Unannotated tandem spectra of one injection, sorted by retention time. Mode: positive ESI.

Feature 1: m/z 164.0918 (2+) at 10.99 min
[55.0551] 8
[74.0245] 24
[81.0342] 13
[82.0659] 31
[83.0499] 27
[100.0762] 45
[101.0603] 18
[111.0444] 10
[117.0750] 13
[118.0868] 30
[128.0709] 29
[129.0549] 17
[146.0813] 100
[164.0924] 57

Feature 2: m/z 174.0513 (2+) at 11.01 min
[57.0455] 2
[58.0297] 2
[59.0612] 13
[70.0659] 1
[85.0403] 100
[102.0668] 4
[103.0507] 1
[114.0554] 2
[131.0453] 84

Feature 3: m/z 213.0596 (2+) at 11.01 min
[58.0662] 2
[77.9461] 2
[78.2554] 2
[81.8395] 2
[85.5338] 2
[88.0762] 2
[127.0481] 23
[134.0972] 2
[138.5719] 2
[152.0428] 12
[153.0273] 10
[170.0537] 100
[196.0330] 26
[213.0603] 63

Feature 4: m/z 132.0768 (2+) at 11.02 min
[68.0503] 11
[86.0607] 28
[87.0560] 3
[90.0556] 100
[114.0664] 3
[115.0502] 1
[132.0768] 90

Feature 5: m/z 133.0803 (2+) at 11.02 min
[68.0504] 2
[69.0537] 13
[78.7659] 1
[86.0607] 10
[87.0639] 34
[88.0589] 2
[90.0556] 52
[91.0588] 91
[107.8945] 1
[115.0703] 1
[116.0537] 1
[133.0811] 100
[153.1677] 1
[153.1806] 1

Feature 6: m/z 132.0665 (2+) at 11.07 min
[68.0502] 4
[86.0607] 11
[87.0559] 3
[90.0556] 100
[114.0664] 3
[115.0505] 2

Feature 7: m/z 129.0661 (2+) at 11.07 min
[56.0503] 5
[57.0344] 2
[83.0611] 100
[129.0660] 39

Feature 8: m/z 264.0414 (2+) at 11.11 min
[57.0343] 1
[72.0451] 2
[73.0293] 2
[87.0562] 3
[90.0556] 34
[132.0770] 100
[204.0981] 1

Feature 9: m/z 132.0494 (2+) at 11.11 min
[68.0504] 2
[86.0608] 8
[87.0559] 3
[90.0556] 100
[114.0667] 2
[115.0505] 1

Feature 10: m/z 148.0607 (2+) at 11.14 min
[70.0296] 6
[88.0400] 100
[105.0665] 6
[148.0605] 14

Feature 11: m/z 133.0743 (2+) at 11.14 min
[69.0538] 2
[87.0641] 7
[88.0595] 3
[90.0556] 55
[91.0588] 100
[115.0705] 3
[116.0541] 1

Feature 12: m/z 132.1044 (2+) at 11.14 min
[68.0504] 2
[86.0607] 5
[87.0560] 3
[90.0556] 100
[114.0666] 3
[115.0503] 2

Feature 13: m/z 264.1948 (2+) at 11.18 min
[72.0451] 3
[73.0292] 3
[85.0291] 2
[87.0559] 3
[90.0556] 41
[132.0770] 100

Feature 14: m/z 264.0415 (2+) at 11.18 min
[72.0450] 1
[73.0292] 1
[85.0288] 1
[87.0559] 2
[90.0556] 27
[114.0667] 1
[132.0770] 100
[204.0986] 1

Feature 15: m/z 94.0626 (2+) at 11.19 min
[58.9350] 27
[77.9391] 29
[78.2281] 28
[78.2328] 33
[78.2513] 39
[81.7063] 31
[81.7719] 29
[85.3677] 35
[85.5155] 30
[89.4111] 36
[94.0625] 100
[96.2251] 29
[107.8773] 40
[108.8205] 30

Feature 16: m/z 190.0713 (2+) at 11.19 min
[60.0565] 7
[67.0550] 14
[84.0451] 60
[84.0814] 12
[85.0655] 32
[90.0555] 5
[102.0557] 15
[126.0552] 12
[130.0501] 100
[144.0658] 7
[144.1132] 88
[148.0606] 25
[172.0602] 17
[190.0712] 6

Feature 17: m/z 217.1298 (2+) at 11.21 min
[70.0659] 32
[71.0499] 5
[72.0817] 4
[74.0246] 3
[86.0970] 1
[112.0876] 3
[113.0714] 4
[115.0869] 6
[116.0709] 5
[157.0973] 9
[158.0810] 19
[175.1201] 6
[200.1032] 14
[217.1299] 100

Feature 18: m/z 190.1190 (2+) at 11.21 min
[60.0566] 3
[67.0550] 6
[84.0451] 31
[84.0815] 4
[85.0654] 13
[102.0554] 8
[126.0553] 3
[130.0501] 51
[144.0652] 4
[144.1132] 35
[148.0605] 13
[148.0969] 3
[172.0607] 5
[190.1188] 100

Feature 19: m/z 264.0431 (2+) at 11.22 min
[72.0451] 2
[73.0293] 2
[87.0560] 3
[90.0556] 34
[114.0663] 1
[132.0770] 100

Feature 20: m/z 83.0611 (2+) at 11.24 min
[55.0550] 5
[56.0504] 35
[75.0211] 2
[75.0286] 2
[78.2926] 2
[78.3179] 2
[78.3304] 2
[78.3553] 3
[83.0611] 100
[85.6636] 2
[93.8945] 2
[93.9395] 2
[93.9718] 2
[98.5952] 2

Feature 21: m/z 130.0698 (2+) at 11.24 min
[56.0504] 7
[57.0538] 5
[78.0324] 1
[78.0375] 1
[78.0624] 1
[81.5017] 1
[83.0611] 28
[84.0452] 53
[84.0581] 17
[84.0643] 100
[85.2876] 2
[89.2976] 1
[130.0699] 49

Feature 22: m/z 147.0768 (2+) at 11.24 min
[60.0454] 9
[70.0297] 9
[82.0375] 28
[83.0695] 11
[84.0451] 26
[84.0532] 19
[88.0400] 100
[111.0639] 23
[112.0399] 12
[112.0483] 24
[129.0745] 37
[130.0492] 35
[130.0602] 18
[147.0759] 16

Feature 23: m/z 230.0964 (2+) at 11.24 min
[60.0817] 33
[67.0424] 5
[68.0503] 10
[69.0581] 14
[70.0660] 2
[75.3466] 2
[78.6549] 1
[94.0530] 2
[100.0221] 8
[121.7814] 2
[127.0327] 83
[153.0735] 2
[186.1062] 100
[230.0960] 56

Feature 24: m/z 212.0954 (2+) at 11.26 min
[58.0660] 6
[59.0501] 1
[72.0816] 4
[88.0764] 1
[90.0920] 3
[123.0113] 4
[168.0693] 1
[212.0953] 100

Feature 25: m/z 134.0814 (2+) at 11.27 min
[70.0660] 84
[71.0501] 100
[74.0608] 13
[75.0421] 7
[77.9418] 10
[78.3418] 9
[81.6763] 8
[85.6288] 8
[88.0763] 74
[92.0597] 46
[107.8764] 10
[116.0712] 10
[121.7848] 8
[134.0814] 100

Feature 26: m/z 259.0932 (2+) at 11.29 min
[56.0505] 7
[84.0451] 96
[86.0974] 11
[87.1005] 14
[98.9845] 12
[104.1075] 65
[105.1109] 100
[125.0004] 20
[130.0501] 31
[148.0605] 20
[211.0711] 14
[213.0869] 9
[241.0823] 29
[259.0898] 17

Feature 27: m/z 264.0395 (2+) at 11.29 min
[73.0291] 1
[87.0559] 1
[90.0556] 18
[132.0770] 100
[174.0875] 1
[204.0982] 1

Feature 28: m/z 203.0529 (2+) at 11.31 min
[56.0504] 3
[77.9457] 2
[78.7086] 2
[78.7333] 2
[82.2763] 2
[84.0812] 12
[86.0971] 12
[102.0563] 3
[103.1230] 2
[114.0554] 11
[114.0915] 2
[130.0865] 8
[186.1131] 4
[203.0529] 100

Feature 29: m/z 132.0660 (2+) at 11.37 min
[68.0503] 4
[70.0660] 1
[72.0451] 6
[85.0290] 2
[86.0607] 15
[86.0967] 2
[87.0561] 4
[90.0556] 100
[96.0813] 2
[114.0554] 1
[114.0662] 3
[114.0915] 1
[115.0505] 2

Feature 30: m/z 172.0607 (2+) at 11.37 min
[56.0504] 5
[84.0451] 68
[85.0485] 2
[98.0605] 2
[102.0554] 16
[126.0553] 4
[130.0501] 100
[131.0440] 1
[131.0534] 3
[144.0656] 4
[172.0600] 5

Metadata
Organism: Homo sapiens
Acquired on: Thermo Q Exactive HF hybrid Orbitrap
Time: infancy
Clinical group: peanut allergic
Material: feces
This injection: allergic infant: Allergic infant; chromatography: HILIC; SeQuant ZIC-pHILIC (150 x 2.1 mm,5um)
Study: Stool global metabolite levels in peanut allergy (Part 2)
